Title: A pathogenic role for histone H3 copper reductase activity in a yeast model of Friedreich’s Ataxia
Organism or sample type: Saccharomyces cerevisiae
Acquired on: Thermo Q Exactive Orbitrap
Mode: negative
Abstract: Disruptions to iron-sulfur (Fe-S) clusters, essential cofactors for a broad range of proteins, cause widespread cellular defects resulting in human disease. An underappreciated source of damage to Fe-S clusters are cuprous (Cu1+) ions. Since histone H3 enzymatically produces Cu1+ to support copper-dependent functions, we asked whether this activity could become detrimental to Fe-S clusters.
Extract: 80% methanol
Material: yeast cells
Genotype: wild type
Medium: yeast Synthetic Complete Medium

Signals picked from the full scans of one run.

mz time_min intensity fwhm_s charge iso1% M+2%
112.0707 8.65 1.6e5 14 - - -
112.0509 8.65 1.4e5 23 - - -
185.0554 8.70 1.1e6 17 - - -
362.0307 8.70 1.1e6 11 - - -
300.0481 8.70 9.8e5 26 - - -
363.0971 8.70 8.8e5 17 1 13 -
489.1170 8.70 7.4e5 14 1 26 -
630.1107 8.70 7.3e5 14 1 29 -
129.1019 8.70 5.9e5 17 - - -
235.0748 8.70 3.6e5 17 - - -
437.9591 8.70 3.4e5 14 - - -
247.0479 8.70 3.2e5 17 - - -
84.0440 8.70 2.8e5 14 - - -
394.0911 8.70 2.7e5 14 - - -
486.0750 8.70 2.1e5 11 - - -
733.1044 8.70 1.9e5 14 - - -
119.0528 8.70 1.8e5 61 - - -
121.0280 8.70 1.7e5 196 - - -
435.0196 8.70 1.7e5 11 - - -
470.0802 8.70 1.4e5 14 - - -
113.0360 8.70 1.0e5 11 - - -
138.9787 8.70 8.8e4 25 - - -
122.0232 8.75 1.2e6 20 - - -
163.0386 8.75 1.1e6 14 - - -
647.0628 8.75 8.9e5 11 - - -
181.0493 8.75 7.4e5 14 - - -
340.1237 8.75 6.6e5 17 - - -
313.0434 8.75 6.3e5 17 - - -
420.1069 8.75 4.8e5 23 1 19 -
750.0562 8.75 3.8e5 14 - - -
337.0547 8.75 3.4e5 14 - - -
622.1041 8.75 1.8e5 11 - - -
307.0962 8.75 1.7e5 11 - - -
259.0216 8.75 1.7e5 14 - - -
401.0051 8.75 1.6e5 14 - - -
157.0128 8.75 1.2e5 23 - - -
286.1037 8.75 1.2e5 14 - - -
80.7571 8.75 1.1e5 14 - - -
298.0919 8.80 6.7e5 17 - - -
930.1080 8.80 6.0e5 11 - - -
78.9574 8.80 5.5e5 17 - - -
87.0072 8.80 3.9e5 37 - - -
111.0183 8.80 3.9e5 26 - - -
148.5296 8.80 2.9e5 17 - - -
466.0005 8.80 2.1e5 17 - - -
280.0216 8.80 1.8e5 11 - - -
151.5193 8.80 1.5e5 14 - - -
605.6795 8.80 1.4e5 11 - - -
382.5495 8.80 1.2e5 14 - - -
365.0497 8.80 1.2e5 28 - - -
913.1564 8.80 1.1e5 17 - - -
143.1063 8.80 1.1e5 182 - - -
347.0584 8.80 9.5e4 20 - - -
109.0392 8.80 8.0e4 138 - - -
199.1690 8.80 5.7e4 26 - - -
117.0122 8.84 1.3e6 14 - - -
338.9876 8.84 1.1e6 11 - - -
290.0426 8.84 1.0e6 17 1 10 -
117.0015 8.84 1.0e6 17 1 14 -
260.1356 8.84 9.2e5 17 - - -
117.0301 8.84 7.6e5 11 - - -
117.0246 8.84 6.2e5 17 - - -
273.1562 8.84 5.7e5 23 - - -
117.0108 8.84 5.5e5 17 - - -
690.1248 8.84 3.2e5 20 - - -
310.1626 8.84 2.5e5 17 - - -
113.0229 8.84 2.4e5 82 - - -
338.0546 8.84 2.0e5 11 - - -
445.1562 8.84 1.7e5 11 - - -
605.9117 8.84 1.6e5 11 3 89 -
345.0221 8.84 1.6e5 14 - - -
628.0546 8.84 1.5e5 11 - - -
138.9997 8.84 1.3e5 14 - - -
323.0954 8.84 1.2e5 14 - - -
245.0771 8.84 9.5e4 23 - - -
494.0454 8.84 8.4e4 11 - - -
85.0280 8.84 7.6e4 25 - - -
125.0340 8.84 6.9e4 25 - - -
188.0915 8.84 6.8e4 20 - - -
92.0419 8.84 6.2e4 28 - - -
202.0708 8.89 1.4e6 40 1 10 -
232.1292 8.89 9.2e5 17 - - -
476.0728 8.89 4.6e5 14 - - -
301.1621 8.89 4.6e5 26 - - -
229.0819 8.89 3.6e5 20 - - -
599.1593 8.89 3.4e5 11 - - -
302.0271 8.89 3.3e5 20 - - -
275.1076 8.89 3.3e5 26 - - -
454.5700 8.89 2.2e5 20 - - -
221.0115 8.89 1.4e5 11 - - -
185.9632 8.89 9.7e4 31 - - -
263.0516 8.89 8.8e4 17 - - -
73.0350 8.89 8.0e4 11 - - -
253.0856 8.89 6.5e4 23 - - -
158.0808 8.89 5.8e4 28 - - -
117.0212 8.94 1.3e6 17 - - -
117.0234 8.94 1.2e6 17 - - -
116.9998 8.94 1.1e6 11 - - -
257.1135 8.94 7.1e5 17 - - -
117.0265 8.94 6.8e5 17 - - -
